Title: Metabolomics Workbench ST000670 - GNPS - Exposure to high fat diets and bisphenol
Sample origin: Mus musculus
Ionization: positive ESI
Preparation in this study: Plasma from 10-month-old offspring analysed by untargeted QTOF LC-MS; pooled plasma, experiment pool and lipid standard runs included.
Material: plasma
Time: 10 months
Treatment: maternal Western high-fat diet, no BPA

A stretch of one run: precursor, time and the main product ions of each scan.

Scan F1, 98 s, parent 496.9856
<data>
<ion peak_mz="86.0974" rel="5"/>
<ion peak_mz="104.1078" rel="22"/>
<ion peak_mz="105.1107" rel="5"/>
<ion peak_mz="124.9997" rel="8"/>
<ion peak_mz="184.0730" rel="100"/>
<ion peak_mz="185.0760" rel="23"/>
<ion peak_mz="313.2730" rel="3"/>
<ion peak_mz="314.2769" rel="4"/>
<ion peak_mz="478.3286" rel="11"/>
<ion peak_mz="479.3324" rel="35"/>
</data>

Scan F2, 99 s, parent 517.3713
<data>
<ion peak_mz="124.9993" rel="8"/>
<ion peak_mz="184.0731" rel="71"/>
<ion peak_mz="185.0759" rel="18"/>
<ion peak_mz="313.2706" rel="3"/>
<ion peak_mz="314.2763" rel="6"/>
<ion peak_mz="420.2591" rel="2"/>
<ion peak_mz="479.3304" rel="16"/>
<ion peak_mz="496.3412" rel="6"/>
<ion peak_mz="497.3396" rel="41"/>
<ion peak_mz="517.3697" rel="100"/>
</data>

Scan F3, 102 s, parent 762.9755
<data>
<ion peak_mz="104.1070" rel="5"/>
<ion peak_mz="177.1111" rel="3"/>
<ion peak_mz="327.2007" rel="40"/>
<ion peak_mz="478.3294" rel="7"/>
<ion peak_mz="495.3848" rel="12"/>
<ion peak_mz="496.3347" rel="3"/>
<ion peak_mz="512.4146" rel="100"/>
<ion peak_mz="762.9815" rel="9"/>
</data>

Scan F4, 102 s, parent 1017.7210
<data>
<ion peak_mz="184.0726" rel="18"/>
<ion peak_mz="478.3280" rel="7"/>
<ion peak_mz="496.3394" rel="96"/>
<ion peak_mz="504.3443" rel="6"/>
<ion peak_mz="522.3549" rel="100"/>
<ion peak_mz="625.4517" rel="6"/>
<ion peak_mz="762.9788" rel="13"/>
<ion peak_mz="763.4816" rel="7"/>
<ion peak_mz="1014.4131" rel="10"/>
</data>

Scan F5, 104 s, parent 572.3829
<data>
<ion peak_mz="104.1076" rel="4"/>
<ion peak_mz="184.0728" rel="100"/>
<ion peak_mz="473.3483" rel="4"/>
<ion peak_mz="501.2384" rel="19"/>
<ion peak_mz="554.3575" rel="19"/>
<ion peak_mz="560.3096" rel="89"/>
</data>

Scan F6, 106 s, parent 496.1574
<data>
<ion peak_mz="86.0975" rel="3"/>
<ion peak_mz="104.1077" rel="20"/>
<ion peak_mz="124.9994" rel="5"/>
<ion peak_mz="184.0734" rel="100"/>
<ion peak_mz="313.2737" rel="7"/>
<ion peak_mz="478.3295" rel="37"/>
</data>

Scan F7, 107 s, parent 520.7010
<data>
<ion peak_mz="104.1064" rel="4"/>
<ion peak_mz="124.9991" rel="7"/>
<ion peak_mz="184.0729" rel="100"/>
<ion peak_mz="313.2727" rel="6"/>
<ion peak_mz="461.2528" rel="5"/>
<ion peak_mz="478.3288" rel="19"/>
<ion peak_mz="496.3383" rel="81"/>
<ion peak_mz="502.3294" rel="6"/>
<ion peak_mz="518.3217" rel="3"/>
</data>

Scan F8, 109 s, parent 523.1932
<data>
<ion peak_mz="86.0975" rel="4"/>
<ion peak_mz="104.1078" rel="22"/>
<ion peak_mz="105.1107" rel="6"/>
<ion peak_mz="124.9998" rel="7"/>
<ion peak_mz="184.0734" rel="100"/>
<ion peak_mz="185.0762" rel="31"/>
<ion peak_mz="340.2925" rel="6"/>
<ion peak_mz="504.3443" rel="4"/>
<ion peak_mz="505.3485" rel="58"/>
<ion peak_mz="521.6879" rel="7"/>
</data>

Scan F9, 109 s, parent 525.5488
<data>
<ion peak_mz="104.1075" rel="8"/>
<ion peak_mz="105.1102" rel="3"/>
<ion peak_mz="124.9994" rel="9"/>
<ion peak_mz="184.0729" rel="100"/>
<ion peak_mz="185.0757" rel="41"/>
<ion peak_mz="186.0772" rel="25"/>
<ion peak_mz="187.0799" rel="6"/>
<ion peak_mz="340.2919" rel="6"/>
<ion peak_mz="446.2742" rel="3"/>
<ion peak_mz="505.3479" rel="24"/>
<ion peak_mz="507.3514" rel="26"/>
<ion peak_mz="522.3563" rel="5"/>
<ion peak_mz="523.3570" rel="71"/>
<ion peak_mz="523.6871" rel="3"/>
</data>

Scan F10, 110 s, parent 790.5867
<data>
<ion peak_mz="133.0857" rel="3"/>
<ion peak_mz="177.1110" rel="2"/>
<ion peak_mz="184.0721" rel="3"/>
<ion peak_mz="504.3464" rel="3"/>
<ion peak_mz="522.3546" rel="38"/>
<ion peak_mz="580.4101" rel="2"/>
<ion peak_mz="591.3575" rel="12"/>
<ion peak_mz="773.5620" rel="2"/>
<ion peak_mz="790.5878" rel="100"/>
</data>

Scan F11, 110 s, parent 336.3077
<data>
<ion peak_mz="89.0598" rel="18"/>
<ion peak_mz="133.0856" rel="10"/>
<ion peak_mz="151.0959" rel="100"/>
<ion peak_mz="319.2826" rel="17"/>
</data>

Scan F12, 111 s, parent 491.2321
<data>
<ion peak_mz="165.0300" rel="7"/>
<ion peak_mz="183.0408" rel="11"/>
<ion peak_mz="229.0014" rel="19"/>
<ion peak_mz="308.2940" rel="7"/>
<ion peak_mz="339.2894" rel="70"/>
<ion peak_mz="379.1050" rel="5"/>
<ion peak_mz="435.1697" rel="56"/>
<ion peak_mz="462.2963" rel="19"/>
<ion peak_mz="480.3078" rel="100"/>
<ion peak_mz="480.3423" rel="28"/>
<ion peak_mz="491.2342" rel="7"/>
</data>
